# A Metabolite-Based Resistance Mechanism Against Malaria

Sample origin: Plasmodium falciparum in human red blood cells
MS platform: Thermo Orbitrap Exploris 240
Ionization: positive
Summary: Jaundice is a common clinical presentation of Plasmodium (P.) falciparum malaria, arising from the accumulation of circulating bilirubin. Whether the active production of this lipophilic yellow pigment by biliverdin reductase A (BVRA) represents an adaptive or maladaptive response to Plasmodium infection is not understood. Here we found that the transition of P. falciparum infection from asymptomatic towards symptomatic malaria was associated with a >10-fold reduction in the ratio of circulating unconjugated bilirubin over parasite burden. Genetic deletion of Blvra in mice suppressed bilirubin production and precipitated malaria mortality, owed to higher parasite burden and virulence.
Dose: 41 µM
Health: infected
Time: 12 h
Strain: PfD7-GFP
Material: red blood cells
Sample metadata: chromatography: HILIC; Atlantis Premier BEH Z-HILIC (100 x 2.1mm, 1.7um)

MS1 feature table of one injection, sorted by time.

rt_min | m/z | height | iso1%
17.30 | 894.2889 | 2.3e5 | -
17.30 | 850.5045 | 2.3e5 | -
17.30 | 845.7160 | 2.2e5 | -
17.30 | 858.3941 | 2.1e5 | -
17.30 | 759.1500 | 2.0e5 | -
17.30 | 894.4076 | 1.8e5 | -
17.30 | 93.4698 | 1.7e5 | -
17.30 | 805.7940 | 1.7e5 | -
17.30 | 885.4639 | 1.6e5 | -
17.30 | 857.1678 | 1.5e5 | -
17.30 | 88.5621 | 1.5e5 | -
17.30 | 848.2165 | 1.4e5 | -
17.30 | 838.4966 | 1.3e5 | -
17.32 | 805.7403 | 3.3e5 | -
17.32 | 896.4651 | 2.4e5 | -
17.32 | 759.7024 | 2.3e5 | -
17.32 | 800.3127 | 2.2e5 | -
17.32 | 793.8926 | 1.9e5 | -
17.32 | 896.8772 | 1.7e5 | -
17.32 | 795.6316 | 1.4e5 | -
17.32 | 850.1128 | 1.3e5 | -
17.32 | 759.9478 | 1.2e5 | -
17.32 | 888.8208 | 1.2e5 | -
17.32 | 803.3648 | 1.2e5 | -
17.32 | 892.5281 | 1.1e5 | -
17.32 | 896.3502 | 9.9e4 | -
17.33 | 858.2817 | 2.8e5 | -
17.33 | 888.2325 | 2.7e5 | -
17.33 | 887.2338 | 2.4e5 | -
17.33 | 802.3130 | 2.3e5 | -
17.33 | 839.7772 | 2.1e5 | -
17.33 | 887.1138 | 2.1e5 | -
17.33 | 845.6043 | 1.9e5 | -
17.33 | 802.2081 | 1.9e5 | -
17.33 | 858.2261 | 1.7e5 | -
17.33 | 723.4317 | 1.6e5 | -
17.33 | 799.7868 | 1.6e5 | -
17.33 | 797.6317 | 1.5e5 | -
17.33 | 756.9510 | 1.5e5 | -
17.33 | 887.4092 | 1.4e5 | -
17.33 | 793.4185 | 1.3e5 | -
17.33 | 192.9760 | 1.3e5 | -
17.33 | 849.3848 | 1.3e5 | -
17.33 | 795.9448 | 1.3e5 | -
17.33 | 760.4972 | 1.1e5 | -
17.33 | 847.9407 | 9.5e4 | -
17.35 | 857.6696 | 2.7e5 | -
17.35 | 805.5312 | 2.6e5 | -
17.35 | 839.4987 | 2.2e5 | -
17.35 | 889.0580 | 2.2e5 | -
17.35 | 800.1539 | 1.9e5 | 63
17.35 | 842.8880 | 1.7e5 | -
17.35 | 837.4408 | 1.6e5 | -
17.35 | 847.0527 | 1.4e5 | -
17.35 | 795.1036 | 1.3e5 | -
17.35 | 149.9526 | 9.6e4 | -
17.35 | 98.9810 | 9.4e4 | -
17.36 | 794.8407 | 3.0e5 | -
17.36 | 890.1154 | 2.0e5 | -
17.36 | 839.3335 | 1.7e5 | -
17.36 | 850.4479 | 1.5e5 | -
17.36 | 888.6428 | 1.4e5 | -
17.36 | 793.2089 | 1.3e5 | -
17.36 | 799.6842 | 1.2e5 | -
17.36 | 98.9745 | 1.1e5 | -
17.38 | 837.1647 | 1.5e5 | 104
17.38 | 887.5840 | 1.4e5 | -
17.38 | 796.6849 | 1.4e5 | -
17.38 | 892.4679 | 1.3e5 | -
17.38 | 892.8204 | 1.2e5 | -
17.38 | 151.0963 | 1.2e5 | -
17.38 | 885.6867 | 1.1e5 | -
17.38 | 802.5239 | 1.1e5 | -
17.40 | 858.4487 | 2.1e5 | -
17.40 | 98.9679 | 1.0e5 | -
17.41 | 858.3371 | 1.3e5 | -
17.41 | 885.2294 | 1.2e5 | -
17.41 | 837.3302 | 1.2e5 | -
17.41 | 849.0495 | 9.4e4 | -
17.41 | 803.1545 | 8.4e4 | -
17.41 | 857.8704 | 8.2e4 | -
17.41 | 779.3348 | 8.0e4 | -
17.43 | 846.8306 | 1.6e5 | -
17.43 | 887.7000 | 1.4e5 | -
17.43 | 794.5769 | 1.3e5 | -
17.43 | 760.2491 | 1.1e5 | -
17.44 | 857.7708 | 1.3e5 | -
17.44 | 837.3847 | 7.8e4 | -
17.46 | 797.8431 | 1.5e5 | -
17.46 | 896.9963 | 1.3e5 | -
17.46 | 847.1636 | 7.5e4 | -
17.47 | 797.6855 | 1.4e5 | -
17.47 | 892.9387 | 1.3e5 | -
17.47 | 894.5848 | 9.2e4 | -
17.47 | 843.3317 | 8.8e4 | -
17.49 | 858.1168 | 8.7e4 | -
17.49 | 374.3011 | 6.6e4 | -
17.50 | 893.0593 | 1.1e5 | -
17.52 | 139.1229 | 2.4e5 | -
17.52 | 90.0912 | 1.1e5 | -
